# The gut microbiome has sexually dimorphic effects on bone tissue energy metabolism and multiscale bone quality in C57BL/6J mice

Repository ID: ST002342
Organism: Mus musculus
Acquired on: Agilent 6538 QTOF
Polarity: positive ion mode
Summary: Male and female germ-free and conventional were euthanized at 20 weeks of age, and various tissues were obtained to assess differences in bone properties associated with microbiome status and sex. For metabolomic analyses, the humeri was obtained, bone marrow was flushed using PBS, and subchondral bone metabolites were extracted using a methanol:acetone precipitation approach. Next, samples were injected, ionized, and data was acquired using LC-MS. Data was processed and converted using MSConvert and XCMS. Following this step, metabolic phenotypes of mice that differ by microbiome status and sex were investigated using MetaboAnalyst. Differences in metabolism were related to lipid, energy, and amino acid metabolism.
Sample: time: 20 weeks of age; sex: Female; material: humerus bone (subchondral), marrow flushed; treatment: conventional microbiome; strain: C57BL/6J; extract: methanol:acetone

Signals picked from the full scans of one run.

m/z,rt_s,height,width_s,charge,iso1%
230.092,388,1.5e5,7,1,13
186.100,388,1.4e5,7,1,11
127.028,388,1.1e5,7,1,6
252.075,388,4.1e4,8,-,-
481.162,388,1.5e4,5,-,-
286.011,388,1.4e4,7,-,-
268.046,388,1.1e4,8,-,-
274.052,390,1.6e4,7,-,-
560.300,391,2.8e4,7,2,54
813.673,394,3.0e5,7,1,48
835.654,394,5.6e4,7,1,50
435.302,394,2.6e4,8,2,48
399.339,394,1.6e4,8,-,-
398.839,394,1.4e4,7,-,-
436.304,394,1.3e4,8,2,53
434.801,394,1.1e4,7,-,-
811.661,395,2.0e5,7,1,52
833.645,395,3.7e4,8,-,-
809.641,395,2.5e4,7,-,-
434.294,395,2.0e4,7,-,-
801.674,395,1.5e4,8,1,53
785.646,395,1.4e4,7,1,46
787.655,397,8.1e4,8,1,51
385.328,397,1.3e4,8,2,46
705.582,398,8.2e4,5,1,43
759.633,398,3.4e4,7,1,50
357.294,399,1.4e4,5,-,-
133.928,399,1.2e4,80,-,-
731.601,401,1.1e5,7,1,45
753.577,401,2.3e4,7,1,50
703.569,402,9.0e5,7,1,42
725.546,402,2.0e5,7,1,43
343.281,402,7.1e4,7,2,49
184.070,402,5.7e4,10,-,-
380.246,402,3.3e4,7,2,43
264.262,402,2.6e4,8,-,-
701.551,402,2.1e4,7,1,50
371.239,402,1.4e4,7,2,47
502.494,402,1.1e4,7,-,-
400.758,402,1.1e4,7,-,-
379.243,403,1.8e4,5,-,-
370.241,403,1.5e4,8,2,52
689.554,403,1.3e4,5,-,-
582.319,405,1.9e4,8,1,32
719.563,406,2.4e4,5,1,42
100.953,409,4.2e4,158,-,-
103.952,409,2.5e4,240,-,-
506.353,410,1.1e4,7,-,-
480.338,413,1.1e5,7,1,25
502.323,413,2.6e4,7,-,-
568.330,416,5.2e5,8,1,33
590.311,416,1.6e5,8,1,36
570.346,416,6.0e4,10,1,25
203.145,416,3.3e4,29,-,-
606.286,416,2.9e4,8,1,35
1113.675,416,1.4e4,5,-,-
524.361,417,6.5e5,7,1,29
546.344,417,2.2e5,7,1,28
544.330,417,1.6e5,8,1,29
566.317,417,3.5e4,11,1,38
562.318,417,3.0e4,7,1,30
604.326,417,1.6e4,7,2,47
240.095,417,1.5e4,14,-,-
522.348,418,2.1e5,8,1,30
590.446,418,3.0e4,7,-,-
560.300,418,1.1e4,7,-,-
564.432,420,2.2e4,7,-,-
1041.668,420,1.7e4,8,-,-
496.331,421,1.6e6,7,1,25
518.318,421,4.5e5,7,1,28
520.331,421,1.6e5,7,1,28
1013.641,421,6.7e4,5,-,-
534.291,421,6.5e4,7,-,-
542.311,421,4.6e4,7,1,33
562.417,421,4.1e4,7,-,-
991.660,421,4.1e4,5,-,-
314.027,421,2.5e4,18,-,-
538.414,421,2.3e4,7,-,-
576.275,421,1.1e4,5,-,-
494.319,422,4.6e4,7,1,28
536.399,422,2.8e4,7,-,-
516.301,424,1.5e4,5,-,-
510.383,425,4.8e5,7,1,27
532.363,425,1.4e5,10,1,27
534.387,425,7.5e4,7,-,-
1025.679,425,2.7e4,5,-,-
508.366,427,1.6e6,5,1,28
530.351,427,3.9e5,5,1,29
1037.714,427,5.4e4,5,1,62
282.651,427,2.7e4,5,-,-
468.303,427,2.6e4,5,-,-
281.646,427,2.5e4,7,-,-
1011.704,428,7.9e4,7,1,56
312.021,428,3.8e4,18,-,-
989.714,428,3.7e4,5,-,-
482.353,429,2.9e6,7,-,-
504.336,429,6.1e5,7,1,26
506.353,429,2.8e5,7,1,28
985.689,429,1.4e5,5,1,54
104.104,429,8.6e4,23,-,-
